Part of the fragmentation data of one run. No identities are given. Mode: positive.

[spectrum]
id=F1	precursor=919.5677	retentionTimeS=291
(140.0904,2966) / (159.8863,2488) / (211.0628,3589) / (229.0797,3396) / (229.1103,2536) / (251.0965,4497) / (261.1084,2488) / (292.1282,2488) / (307.1552,3110) / (313.1732,3110)
(325.1658,4497) / (329.1349,3015) / (331.1612,4113) / (343.1800,4162) / (349.1653,9999) / (417.1516,3349) / (497.6080,3015) / (501.2472,2678) / (523.3281,2678) / (619.3276,2871)
(633.3729,3589) / (637.3425,2917)

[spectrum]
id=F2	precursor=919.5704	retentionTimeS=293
(211.0625,4035) / (223.0609,4494) / (229.0345,3806) / (229.0754,3579) / (247.0887,3532) / (251.1021,3806) / (291.1236,3899) / (307.1558,7431) / (313.1765,3991) / (325.1673,9677)
(331.1574,6699) / (349.1662,9677) / (383.1747,7201) / (394.1602,3762) / (501.2400,6606) / (503.2664,3486) / (504.2832,3440) / (541.2579,3669) / (597.3452,4311) / (611.3825,6191)
(619.3347,3806) / (633.3605,9999)

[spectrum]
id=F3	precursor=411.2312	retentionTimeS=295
(116.9921,747) / (117.0696,793) / (173.0917,778) / (189.0775,778) / (211.0604,975) / (212.0682,1128) / (229.0717,3003) / (238.0972,945) / (247.0856,778) / (248.1038,732)
(269.1325,1265) / (283.1605,884) / (309.2004,2927) / (310.2084,1494) / (314.1883,854) / (315.1857,839) / (325.1689,2164) / (333.1991,1494) / (343.1806,991) / (392.1078,762)
(395.2270,808) / (411.2364,9999)

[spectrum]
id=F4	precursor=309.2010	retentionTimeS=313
(80.0465,235) / (138.0655,530) / (149.0941,1165) / (166.0979,256) / (177.1219,987) / (179.0683,9999) / (179.1302,261) / (180.0717,839) / (183.0327,352) / (193.1656,235)
(195.0975,252) / (195.1335,391) / (207.0991,2946) / (208.1017,409) / (223.1134,248) / (225.1195,409) / (235.1299,248) / (263.1668,378) / (291.1924,817) / (307.1563,383)
(307.2095,252) / (309.2037,5727)

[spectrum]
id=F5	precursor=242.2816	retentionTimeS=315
(94.9936,841) / (97.0920,718) / (110.1014,841) / (162.9708,1086) / (165.0223,718) / (165.0862,688) / (172.9767,780) / (177.1341,718) / (183.0342,1300) / (184.0297,948)
(187.1018,688) / (191.0035,780) / (197.0434,856) / (198.1455,1086) / (201.0452,1743) / (217.0236,673) / (217.1937,673) / (224.0688,734) / (225.1114,749) / (240.0914,734)
(240.1470,703) / (242.2837,9999)

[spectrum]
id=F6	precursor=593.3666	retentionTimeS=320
(62.0037,535) / (109.0242,438) / (155.1109,438) / (167.0965,457) / (175.8172,457) / (178.1309,486) / (179.0678,4348) / (179.1089,457) / (182.8361,515) / (183.0326,467)
(205.0959,457) / (207.0981,515) / (247.0865,496) / (282.0596,477) / (309.2031,9999) / (310.2066,1712) / (325.1680,1148) / (327.1802,457) / (331.9017,554) / (426.9172,506)
(454.2355,467) / (509.6508,506)

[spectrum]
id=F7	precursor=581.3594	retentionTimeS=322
(127.0735,794) / (155.0316,776) / (201.0548,740) / (221.1082,650) / (236.1296,722) / (256.8516,668) / (281.1378,722) / (297.2411,740) / (297.2652,686) / (309.1990,903)
(356.9030,704) / (361.1865,650) / (365.3929,722) / (371.1440,650) / (399.1766,704) / (403.2663,975) / (443.1745,776) / (532.1218,686) / (542.2595,884) / (555.1060,704)
(579.1505,1047) / (581.3660,9999)

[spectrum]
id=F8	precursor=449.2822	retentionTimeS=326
(140.0688,676) / (180.9895,706) / (187.0143,735) / (213.0632,1000) / (243.9390,794) / (247.0757,662) / (261.0467,735) / (277.9605,662) / (289.2233,721) / (332.6780,647)
(347.1251,838) / (364.1844,706) / (369.0578,647) / (376.0753,926) / (401.1553,676) / (406.4177,721) / (411.1613,662) / (419.6747,794) / (443.1873,676) / (447.2097,662)
(447.2687,662) / (449.2866,9999)

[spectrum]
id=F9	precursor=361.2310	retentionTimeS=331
(130.0272,660) / (135.1182,773) / (161.1391,982) / (163.0088,596) / (169.0937,596) / (184.1329,612) / (204.8512,596) / (205.9092,741) / (211.1073,644) / (225.0886,741)
(227.0274,901) / (250.0818,709) / (277.1818,757) / (295.0671,789) / (299.0422,692) / (320.0533,644) / (339.0387,966) / (341.2334,709) / (355.1239,757) / (358.1115,724)
(359.2130,1352) / (361.2333,9999)

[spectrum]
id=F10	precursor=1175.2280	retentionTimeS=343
(158.9637,187) / (185.0925,182) / (217.0789,213) / (422.1978,195) / (555.1062,182) / (575.0682,226) / (578.1346,182) / (595.1206,182) / (596.1042,482) / (596.6005,222)
(596.8987,187) / (597.0932,360) / (598.1196,204) / (599.1157,9999) / (599.6001,243) / (600.1172,3845) / (601.1214,1008) / (602.2245,182) / (652.7254,209) / (812.8536,200)
(868.7250,191) / (966.0507,187)

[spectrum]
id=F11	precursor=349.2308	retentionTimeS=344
(149.0207,1053) / (167.9942,3457) / (177.0017,6244) / (186.0023,1366) / (190.0100,5649) / (199.0158,5986) / (200.0170,995) / (208.0200,2461) / (217.0271,2234) / (239.0391,2048)
(264.0168,1451) / (286.0318,1621) / (295.0392,1038) / (304.0435,1935) / (308.0447,4665) / (317.0518,7367) / (318.0508,2119) / (326.0541,9999) / (327.0587,1507) / (335.0593,5844)
(336.0593,2191) / (344.0700,1308)

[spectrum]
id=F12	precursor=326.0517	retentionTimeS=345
(111.9970,1078) / (149.1374,1078) / (162.9987,1115) / (172.0096,1059) / (177.0033,1003) / (193.1381,1152) / (194.0185,1134) / (199.0118,3420) / (215.0126,985) / (217.0265,1672)
(230.0267,1003) / (264.0135,1821) / (265.0330,1078) / (272.9902,1041) / (286.0562,1078) / (295.0363,2546) / (304.0446,1059) / (308.0453,5239) / (313.0523,1505) / (317.0502,6152)
(317.1514,1152) / (326.0544,9999)

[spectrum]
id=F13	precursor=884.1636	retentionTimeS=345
(221.0259,1061) / (249.2078,852) / (308.0461,1800) / (309.2035,2428) / (310.1801,1110) / (317.0415,852) / (325.0354,1012) / (583.6141,1061) / (596.1069,9999) / (596.6128,9901)
(596.7408,981) / (596.7879,884) / (597.1085,4292) / (598.1165,1608) / (598.5999,1527) / (599.1188,3986) / (600.1103,1206) / (605.1116,2251) / (605.6232,2202) / (607.1190,884)
(695.1083,916) / (884.1707,4663)

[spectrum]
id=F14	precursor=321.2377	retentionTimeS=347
(95.0908,638) / (100.9271,702) / (141.0714,549) / (143.0068,549) / (149.0958,575) / (164.1488,549) / (179.0697,626) / (192.9967,587) / (207.1157,651) / (217.8741,587)
(219.1743,600) / (221.1529,587) / (235.1308,575) / (235.1677,766) / (239.1760,638) / (259.1723,690) / (265.2042,587) / (289.2108,626) / (302.2120,549) / (304.2363,575)
(319.2197,1162) / (321.2393,9999)

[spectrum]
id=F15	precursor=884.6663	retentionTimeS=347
(286.0440,731) / (308.0402,1717) / (309.0522,607) / (309.2038,2098) / (310.2032,617) / (317.0482,957) / (405.0547,607) / (500.5807,586) / (577.1381,854) / (596.1082,9999)
(596.6056,7592) / (597.1094,4721) / (597.6073,1564) / (598.1033,1163) / (598.5934,566) / (599.1179,3476) / (600.1237,771) / (605.1105,1142) / (605.6110,2212) / (614.6069,977)
(616.6199,576) / (884.6721,4680)

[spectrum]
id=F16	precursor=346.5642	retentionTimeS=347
(149.0215,806) / (167.9981,909) / (176.9844,713) / (190.0075,5673) / (199.0147,4523) / (206.0089,1064) / (208.0159,723) / (212.0248,961) / (217.0290,889) / (221.0300,961)
(230.0363,1033) / (239.0372,1343) / (264.0158,1498) / (273.0202,2396) / (286.0278,1240) / (295.0359,1167) / (308.0452,3098) / (313.0496,1095) / (317.0525,5331) / (326.0553,9999)
(335.0594,5331) / (344.2269,785)

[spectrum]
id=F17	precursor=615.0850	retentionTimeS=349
(149.0236,6357) / (175.0346,892) / (184.0450,947) / (193.0475,3989) / (194.0555,911) / (221.0225,1184) / (280.0677,911) / (302.0742,1093) / (308.0436,1985) / (308.0874,1147)
(321.2418,3388) / (382.0496,1329) / (385.0955,1913) / (423.1141,1056) / (577.1331,9999) / (578.1335,1985) / (582.8152,1020) / (596.1055,2495) / (596.6114,1494) / (605.6261,1093)
(606.1964,1093) / (615.0883,1111)

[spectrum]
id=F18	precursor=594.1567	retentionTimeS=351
(110.8603,701) / (149.0232,5556) / (150.0350,626) / (180.0562,655) / (193.0493,3740) / (280.0610,611) / (286.0203,1385) / (341.0666,730) / (343.0289,655) / (371.1669,641)
(385.1012,1028) / (386.1057,655) / (429.1113,820) / (443.0612,655) / (509.2418,655) / (533.1128,879) / (576.0178,775) / (577.1315,9999) / (577.9393,611) / (578.1358,5917)
(579.1259,1133) / (591.7171,775)

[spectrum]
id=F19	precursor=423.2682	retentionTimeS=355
(177.0543,972) / (179.0697,6801) / (199.9589,840) / (247.1353,1103) / (273.1760,1186) / (275.1271,1252) / (276.1554,840) / (288.9212,906) / (291.1968,2817) / (292.1964,1878)
(293.1349,7675) / (294.1362,906) / (301.2138,857) / (322.1712,857) / (337.2104,1186) / (355.2116,923) / (369.3868,1005) / (389.2629,3213) / (390.2719,939) / (409.8470,857)
(421.2355,1186) / (423.2706,9999)

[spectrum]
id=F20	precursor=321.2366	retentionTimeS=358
(122.0677,802) / (131.1141,931) / (157.1027,759) / (169.1095,802) / (176.1183,659) / (179.0734,874) / (179.1125,659) / (181.1879,759) / (186.0985,716) / (192.1547,688)
(194.0877,659) / (199.1494,788) / (209.1319,673) / (213.2378,731) / (237.7688,874) / (268.9510,802) / (283.0467,702) / (289.0916,759) / (301.2142,1661) / (319.1416,716)
(319.2206,1276) / (321.2410,9999)

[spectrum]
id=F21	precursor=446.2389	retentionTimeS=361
(128.0605,526) / (167.0916,629) / (199.1495,480) / (210.1918,583) / (217.0557,480) / (235.0610,537) / (255.1010,480) / (268.9577,491) / (271.2142,480) / (293.9436,537)
(335.1701,480) / (337.2310,480) / (349.2310,983) / (353.2140,629) / (362.8874,514) / (383.1964,674) / (401.1671,972) / (402.1888,560) / (403.1832,766) / (410.2693,526)
(413.2790,571) / (446.2454,9999)

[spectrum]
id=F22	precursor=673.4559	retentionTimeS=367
(103.9851,438) / (116.9901,660) / (131.0064,480) / (159.0354,364) / (187.0672,771) / (215.1037,512) / (216.1114,655) / (217.1153,280) / (231.0961,333) / (233.1115,412)
(245.1109,380) / (246.0440,317) / (259.1294,401) / (271.1226,475) / (273.0988,280) / (276.7381,359) / (291.1629,359) / (337.2324,903) / (341.2063,1077) / (342.2136,470)
(359.2168,9999) / (360.2198,2702)

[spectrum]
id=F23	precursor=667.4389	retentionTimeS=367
(229.0741,1401) / (239.0958,5624) / (253.1094,1028) / (257.1058,9452) / (258.1094,1698) / (275.1178,4985) / (285.1366,997) / (321.1617,1059) / (335.1907,6059) / (336.1934,2352)
(353.1988,9999) / (353.2548,934) / (354.2051,4033) / (355.1991,1059) / (359.2145,1075) / (369.2114,950) / (371.2089,5703) / (372.2135,934) / (427.2370,1106) / (439.2359,3830)
(535.3228,1495) / (667.4401,1090)

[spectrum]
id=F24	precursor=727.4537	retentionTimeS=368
(95.0828,633) / (149.1010,648) / (205.1191,751) / (237.1190,707) / (319.1747,692) / (337.2349,1282) / (351.1862,677) / (351.2870,721) / (371.1718,795) / (376.1649,736)
(393.2163,633) / (411.0733,692) / (413.1963,633) / (413.2693,1090) / (416.2573,648) / (487.7357,1031) / (570.8205,721) / (600.4543,707) / (604.4302,795) / (664.4110,721)
(724.4999,677) / (727.4589,9999)

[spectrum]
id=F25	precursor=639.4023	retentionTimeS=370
(199.0929,532) / (207.1357,710) / (241.1032,545) / (257.1035,862) / (261.2202,558) / (263.1212,608) / (279.2358,570) / (321.2260,532) / (335.1870,748) / (337.2320,1103)
(345.2106,545) / (346.1578,596) / (353.1929,545) / (360.2141,672) / (361.0995,545) / (391.2290,570) / (413.2255,608) / (455.2961,558) / (514.0085,748) / (519.3403,785)
(529.3573,545) / (639.4034,9999)

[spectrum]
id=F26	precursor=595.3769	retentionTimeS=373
(141.0573,558) / (147.1195,460) / (149.0226,460) / (185.1601,489) / (210.2231,479) / (239.0989,890) / (257.1019,460) / (279.2295,607) / (283.0746,489) / (298.2472,470)
(319.2221,607) / (337.2376,568) / (353.2025,714) / (371.2104,518) / (413.7030,460) / (428.4314,479) / (467.1512,489) / (491.4286,509) / (577.1358,479) / (578.1456,842)
(593.4690,655) / (595.3784,9999)

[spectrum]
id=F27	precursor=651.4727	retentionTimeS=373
(149.0921,294) / (165.0926,274) / (183.1409,263) / (223.1190,190) / (235.1295,4492) / (236.1331,854) / (239.0949,247) / (241.1234,171) / (257.1027,347) / (319.2239,284)
(320.2224,133) / (335.1893,398) / (335.2598,194) / (337.2346,9999) / (338.2365,2727) / (339.2364,145) / (341.2041,980) / (353.1983,396) / (359.2225,143) / (371.2114,135)
(372.2141,139) / (535.3427,218)

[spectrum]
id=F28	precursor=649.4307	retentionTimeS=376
(65.9961,244) / (112.1255,262) / (117.0739,267) / (135.1228,249) / (149.0935,529) / (155.1086,240) / (177.0756,262) / (177.1256,963) / (183.0839,267) / (194.1304,298)
(227.0573,244) / (235.1307,2279) / (236.1269,366) / (319.2246,348) / (335.1911,416) / (337.2348,9999) / (338.2362,2085) / (353.2051,1113) / (369.1988,308) / (371.2015,330)
(507.2973,502) / (535.3427,249)

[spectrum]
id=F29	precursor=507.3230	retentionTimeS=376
(183.1055,1581) / (183.1378,698) / (211.0697,680) / (211.1314,992) / (229.0768,680) / (255.1104,864) / (269.1469,698) / (275.1281,698) / (290.1346,735) / (319.2206,845)
(323.1866,717) / (335.1219,827) / (337.2325,698) / (344.0438,698) / (371.8004,974) / (372.2112,754) / (377.0334,698) / (381.1948,754) / (405.0672,974) / (421.2215,1250)
(491.1526,809) / (507.3263,9999)

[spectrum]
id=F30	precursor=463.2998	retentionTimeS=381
(111.0408,593) / (128.9561,593) / (159.1045,777) / (167.0401,621) / (175.0899,805) / (181.0540,593) / (219.1023,1610) / (225.9433,635) / (239.0840,593) / (244.9723,734)
(246.9739,847) / (247.0980,635) / (253.1436,593) / (291.1967,876) / (321.7965,706) / (353.2027,664) / (360.2197,777) / (371.2099,607) / (376.2148,621) / (433.1864,621)
(443.2047,593) / (463.3054,9999)

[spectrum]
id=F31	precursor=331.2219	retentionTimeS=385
(69.9681,172) / (135.8781,190) / (137.0940,194) / (139.0770,186) / (152.0827,212) / (157.0529,186) / (177.1182,252) / (207.0993,585) / (215.1719,194) / (235.1276,413)
(249.0006,183) / (263.2398,172) / (278.1768,212) / (279.2387,197) / (302.7116,194) / (304.2404,186) / (315.0499,179) / (316.1104,179) / (317.1090,205) / (324.0246,179)
(329.2488,216) / (331.2246,9999)

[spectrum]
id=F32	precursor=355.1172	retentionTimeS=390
(60.8994,525) / (125.1342,525) / (183.0680,472) / (195.0484,556) / (199.1215,462) / (207.0675,514) / (227.0576,514) / (229.0806,503) / (229.1072,493) / (247.0841,608)
(247.1576,503) / (255.0916,567) / (305.2097,462) / (315.9018,462) / (321.1867,567) / (325.0018,525) / (342.0281,588) / (342.1459,462) / (353.1827,1049) / (353.1985,546)
(353.2054,913) / (355.1199,9999)

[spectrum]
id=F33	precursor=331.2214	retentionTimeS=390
(67.0724,4482) / (164.0574,4828) / (179.0834,4653) / (181.0649,3619) / (191.0806,3878) / (203.0864,5604) / (204.0829,7326) / (207.0389,4653) / (217.0876,9999) / (218.0921,6722)
(219.0953,4482) / (220.9372,3619) / (223.0988,3792) / (230.0978,4653) / (245.2249,4224) / (248.1629,4482) / (290.1019,3792) / (305.1113,3965) / (306.1177,6034) / (307.1527,4395)
(316.1197,4224) / (329.1740,3965)

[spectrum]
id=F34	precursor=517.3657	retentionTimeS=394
(226.9554,671) / (236.1545,610) / (241.1098,625) / (272.1194,686) / (297.1181,716) / (305.2059,655) / (319.2031,1265) / (331.2318,625) / (341.1267,640) / (345.1040,686)
(370.2060,625) / (381.1210,930) / (387.1077,747) / (389.0561,686) / (427.2467,625) / (475.0432,686) / (487.9551,823) / (497.2211,1097) / (514.3954,732) / (515.3955,655)
(515.7796,762) / (517.3715,9999)

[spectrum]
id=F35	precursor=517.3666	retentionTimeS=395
(162.9197,1092) / (207.1015,877) / (212.1724,780) / (226.9445,760) / (234.1524,1208) / (234.7313,936) / (254.1512,838) / (262.1539,818) / (270.3134,897) / (281.2047,760)
(325.1569,838) / (328.2394,1014) / (331.2206,1014) / (417.2591,838) / (439.6794,838) / (440.1970,1033) / (443.1245,799) / (469.1580,975) / (471.8040,1033) / (477.7269,1033)
(498.4861,936) / (517.3694,9999)

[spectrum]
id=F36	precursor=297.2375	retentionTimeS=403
(52.8988,554) / (96.0848,504) / (101.9495,541) / (105.0755,492) / (109.1055,529) / (125.1252,652) / (141.0883,529) / (151.1466,541) / (158.9239,517) / (158.9640,504)
(176.9380,738) / (183.1379,996) / (214.9237,554) / (234.0492,554) / (243.2126,640) / (245.7766,738) / (248.1283,615) / (261.2260,824) / (275.1645,615) / (277.2150,517)
(280.2316,1033) / (297.2398,9999)

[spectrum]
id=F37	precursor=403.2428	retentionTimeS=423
(137.1380,505) / (162.9196,473) / (165.0219,451) / (195.1202,387) / (211.1995,451) / (226.0865,440) / (265.9566,430) / (269.9535,462) / (276.1850,462) / (283.2540,483)
(293.1385,397) / (293.2066,451) / (295.2239,440) / (305.2146,827) / (323.2200,988) / (324.2293,483) / (377.2378,408) / (381.2332,515) / (385.2419,483) / (401.2469,397)
(401.2769,408) / (403.2459,9999)

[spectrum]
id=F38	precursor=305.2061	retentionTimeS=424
(109.1011,435) / (123.0788,487) / (141.0526,374) / (171.0164,452) / (172.0928,348) / (175.1476,435) / (207.1358,356) / (217.1228,348) / (221.9969,339) / (223.0983,322)
(223.1191,461) / (249.1225,400) / (249.1853,374) / (251.1115,339) / (251.2345,339) / (262.2086,339) / (270.1956,426) / (273.2002,409) / (282.0362,374) / (302.9103,348)
(303.1544,330) / (305.2086,9999)

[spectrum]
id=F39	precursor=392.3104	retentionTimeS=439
(165.1368,665) / (173.9302,693) / (175.1474,735) / (177.1227,665) / (178.1175,735) / (182.1128,665) / (221.1723,6606) / (222.1813,1160) / (236.1624,2207) / (238.1801,735)
(250.1778,2136) / (263.1179,693) / (273.0453,806) / (276.1895,1117) / (290.2073,735) / (293.2132,707) / (310.2425,679) / (332.3801,693) / (344.2314,848) / (374.3048,2546)
(376.3081,820) / (392.3121,9999)

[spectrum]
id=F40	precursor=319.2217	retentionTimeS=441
(66.9159,520) / (149.0232,471) / (149.0985,607) / (151.1490,483) / (162.0296,558) / (188.0965,483) / (207.1075,508) / (207.1390,632) / (217.1935,483) / (219.0981,706)
(248.0593,632) / (259.1759,570) / (266.1453,682) / (269.1568,533) / (280.0983,533) / (287.1528,545) / (297.1320,570) / (309.0597,496) / (317.1449,1227) / (317.2151,533)
(317.2931,657) / (319.2247,9999)

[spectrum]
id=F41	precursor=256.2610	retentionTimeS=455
(135.0534,583) / (147.1126,850) / (167.9158,693) / (172.1767,551) / (174.1472,551) / (177.1657,646) / (197.0237,662) / (214.9208,646) / (231.9350,614) / (232.9332,709)
(237.1525,583) / (240.1930,646) / (256.2617,9999)

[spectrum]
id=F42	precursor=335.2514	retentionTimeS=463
(151.0930,992) / (153.0833,889) / (181.0784,1116) / (196.1506,1116) / (207.0906,909) / (212.1701,1363) / (222.1959,806) / (223.1644,1053) / (230.1689,909) / (258.2864,1053)
(264.9005,847) / (269.1147,806) / (303.3008,806) / (307.2645,1095) / (311.2294,868) / (312.1956,1280) / (317.1695,806) / (329.2108,806) / (333.1513,847) / (333.2385,2479)
(333.2715,1405) / (335.2549,9999)

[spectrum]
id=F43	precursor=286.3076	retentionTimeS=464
(48.9182,411) / (136.9681,576) / (147.9344,669) / (148.9916,482) / (156.9905,705) / (164.9915,446) / (169.0989,411) / (206.2035,493) / (220.9344,611) / (221.7927,576)
(223.9406,517) / (227.9098,423) / (238.1803,517) / (238.9487,529) / (239.1333,423) / (248.1157,493) / (266.1518,458) / (267.1559,517) / (284.2336,505) / (284.2953,1187)
(286.3117,9999)

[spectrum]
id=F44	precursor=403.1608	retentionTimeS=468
(113.0978,852) / (144.0823,477) / (176.8507,487) / (179.1472,568) / (235.2041,1065) / (253.2146,2059) / (267.3218,497) / (271.2226,2140) / (272.2640,517) / (277.1983,487)
(293.2083,5283) / (294.2100,1410) / (299.2580,2474) / (321.2386,9999) / (321.6609,619) / (322.2433,3315) / (337.2310,558) / (366.7376,537) / (400.6777,517) / (401.1606,1034)
(401.2171,578) / (403.1642,1460)

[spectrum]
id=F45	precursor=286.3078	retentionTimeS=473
(49.9437,397) / (103.0736,461) / (109.0990,397) / (111.8663,388) / (137.1263,424) / (187.1722,416) / (201.1283,388) / (216.1855,397) / (220.1241,958) / (220.9315,1066)
(225.1366,479) / (225.2197,488) / (235.1248,397) / (243.2315,2998) / (244.1006,434) / (244.2341,668) / (248.1655,416) / (261.2464,578) / (270.9386,434) / (271.2007,497)
(284.3375,416) / (286.3098,9999)

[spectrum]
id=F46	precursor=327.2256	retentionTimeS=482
(97.0979,415) / (111.1185,511) / (113.0568,447) / (129.0804,511) / (147.1151,532) / (155.1459,543) / (161.0937,468) / (163.1131,447) / (170.0604,575) / (183.1379,1001)
(195.0427,468) / (233.2189,437) / (265.1853,415) / (279.2329,490) / (281.1852,415) / (285.2776,565) / (305.9923,415) / (313.2722,511) / (322.2038,415) / (325.2721,862)
(325.3082,618) / (327.2289,9999)

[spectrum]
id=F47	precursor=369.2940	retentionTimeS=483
(194.2100,978) / (199.1216,779) / (218.1127,829) / (237.2111,962) / (249.0698,846) / (281.1792,945) / (282.1826,895) / (299.1930,763) / (300.1896,962) / (303.1713,1011)
(317.1269,796) / (317.2001,1775) / (326.7313,895) / (327.2304,7743) / (328.2346,3564) / (335.2281,779) / (340.2053,978) / (345.2468,1426) / (347.2368,763) / (367.0204,978)
(367.2571,846) / (369.2973,9999)

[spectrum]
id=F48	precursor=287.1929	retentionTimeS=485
(96.0867,521) / (109.0597,690) / (151.1466,484) / (177.1605,617) / (192.0775,472) / (199.0315,508) / (208.0938,581) / (220.9413,569) / (225.2212,521) / (226.2269,1671)
(234.1138,654) / (243.2341,1622) / (244.2364,6054) / (261.2465,496) / (262.0254,641) / (262.2479,884) / (265.8987,508) / (266.2038,484) / (275.1546,521) / (285.1264,496)
(285.2272,533) / (287.1946,9999)

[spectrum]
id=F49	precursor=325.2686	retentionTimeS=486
(157.1702,237) / (182.1187,217) / (214.1223,205) / (228.8873,201) / (243.2323,564) / (251.2413,229) / (261.2112,296) / (262.2066,323) / (263.8648,260) / (271.2152,229)
(280.2169,331) / (280.7116,225) / (281.1806,560) / (281.2222,209) / (282.1824,501) / (289.2166,264) / (290.2264,209) / (299.1888,505) / (303.6819,217) / (317.2037,327)
(323.1797,233) / (325.2708,9999)

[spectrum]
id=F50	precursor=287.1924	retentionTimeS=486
(144.1063,7594) / (151.1491,6074) / (179.1340,5444) / (211.1219,7722) / (220.9313,9620) / (241.9203,4682) / (243.2275,4810) / (262.2411,3418) / (268.0676,4810) / (269.0198,6330)
(269.0524,5695) / (279.1534,4938) / (285.2833,9999)

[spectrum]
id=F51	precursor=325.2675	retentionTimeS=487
(131.0686,396) / (161.1342,406) / (177.1526,425) / (232.0201,571) / (235.1466,542) / (244.2429,387) / (250.9387,406) / (259.1184,377) / (263.0348,493) / (264.1817,396)
(265.1432,464) / (271.2111,657) / (280.2150,425) / (280.7149,445) / (281.1884,387) / (286.3106,406) / (287.3284,454) / (292.3015,396) / (305.2931,493) / (317.1997,619)
(323.1572,474) / (325.2710,9999)

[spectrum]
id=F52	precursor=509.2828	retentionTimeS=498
(72.0338,826) / (143.1020,975) / (144.9529,1017) / (147.0882,1102) / (157.0202,953) / (213.0661,805) / (226.9448,847) / (259.0218,1017) / (277.9671,868) / (288.9165,1208)
(289.7751,1017) / (305.0943,826) / (338.1886,826) / (371.1633,1102) / (385.2770,890) / (439.0912,911) / (442.2995,1038) / (444.1638,1144) / (474.7824,932) / (490.7983,805)
(507.3174,1102) / (509.2863,9999)

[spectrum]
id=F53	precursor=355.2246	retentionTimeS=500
(109.0993,608) / (134.1001,462) / (137.1299,547) / (147.1127,547) / (153.1201,462) / (183.0895,608) / (193.9383,475) / (208.0911,644) / (220.9321,644) / (224.9126,511)
(239.0381,632) / (269.1570,669) / (287.1970,499) / (288.9271,584) / (293.9950,560) / (300.2481,620) / (312.1638,547) / (331.3058,900) / (331.8988,450) / (332.2143,511)
(353.2743,511) / (355.2276,9999)

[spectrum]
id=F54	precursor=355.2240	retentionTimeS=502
(68.0702,454) / (146.0093,492) / (195.1679,454) / (209.1546,416) / (215.8964,520) / (223.0958,435) / (233.0488,388) / (258.8622,435) / (261.0183,406) / (282.1404,473)
(287.1925,510) / (287.9336,463) / (288.9126,709) / (295.2896,510) / (325.0427,425) / (329.1962,397) / (331.3081,784) / (335.2975,624) / (337.3029,397) / (338.3488,473)
(353.2693,1247) / (355.2280,9999)

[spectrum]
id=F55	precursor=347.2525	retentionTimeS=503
(90.9814,338) / (156.9883,347) / (166.8399,347) / (211.0557,347) / (221.2304,408) / (231.2057,390) / (232.8911,373) / (236.8528,399) / (247.1266,399) / (251.1850,364)
(261.0733,408) / (281.9169,624) / (301.2113,373) / (305.2344,347) / (306.2713,321) / (307.1880,486) / (315.2694,321) / (317.1555,321) / (345.1603,685) / (345.2342,381)
(345.2808,390) / (347.2566,9999)

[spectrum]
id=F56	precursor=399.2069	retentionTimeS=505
(164.1110,186) / (201.0470,272) / (213.0696,202) / (237.0364,202) / (238.1223,186) / (244.0764,222) / (287.1903,237) / (289.0853,227) / (299.1579,232) / (311.2926,212)
(323.2194,197) / (333.1728,181) / (337.2498,302) / (361.2534,212) / (374.2379,222) / (379.1814,197) / (383.3276,197) / (393.3864,217) / (396.3284,297) / (397.3305,191)
(397.4236,232) / (399.2108,9999)

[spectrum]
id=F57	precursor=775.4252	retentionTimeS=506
(64.0544,632) / (254.0816,708) / (271.1617,617) / (301.2140,768) / (305.9085,693) / (308.1122,632) / (355.2213,723) / (359.0157,677) / (362.9326,708) / (399.2102,9999)
(400.2096,2424) / (401.2059,1490) / (401.2593,632) / (432.9336,648) / (440.2475,648) / (459.2331,617) / (466.2234,677) / (494.5533,632) / (675.3706,934) / (715.2943,677)
(761.7646,979) / (772.4018,648)

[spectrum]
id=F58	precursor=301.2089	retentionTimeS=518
(99.1123,470) / (103.1021,421) / (109.0985,421) / (115.1121,441) / (116.9815,480) / (139.1192,568) / (140.1586,421) / (161.0659,460) / (174.1574,509) / (191.1492,548)
(196.1811,500) / (200.1618,421) / (219.2072,470) / (239.2342,901) / (240.2401,1528) / (257.2466,4741) / (258.2510,5288) / (259.2566,578) / (265.1867,490) / (276.2621,1185)
(298.2754,519) / (301.2120,9999)

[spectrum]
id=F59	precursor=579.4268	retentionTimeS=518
(123.1144,941) / (151.1173,941) / (167.0608,904) / (219.1041,867) / (235.1083,941) / (236.1485,775) / (257.2478,849) / (279.1799,775) / (288.0573,1070) / (288.9125,812)
(301.2115,9999) / (302.2115,2085) / (303.2173,1365) / (320.2635,812) / (334.0864,1218) / (334.3321,1070) / (335.1003,756) / (441.3759,996) / (458.2403,849) / (559.3537,775)
(563.3849,830) / (576.3551,1273)

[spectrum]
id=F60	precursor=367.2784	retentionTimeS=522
(122.0719,618) / (123.0457,632) / (150.1400,646) / (184.8895,590) / (187.9352,702) / (196.9926,576) / (206.1031,716) / (214.0956,716) / (220.9131,576) / (227.1470,745)
(233.1850,590) / (301.1722,674) / (301.2088,1742) / (301.2355,1559) / (302.2368,1531) / (309.1396,590) / (327.1334,604) / (334.1969,745) / (348.2642,604) / (365.1287,632)
(365.2768,1503) / (367.2811,9999)

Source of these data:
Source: Cyanobacteria
Mass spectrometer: maXis
Preparation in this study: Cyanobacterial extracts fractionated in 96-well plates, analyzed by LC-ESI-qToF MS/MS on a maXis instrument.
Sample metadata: method: LC-ESI-qToF MS/MS, maXis
Study: Cyanobacteria
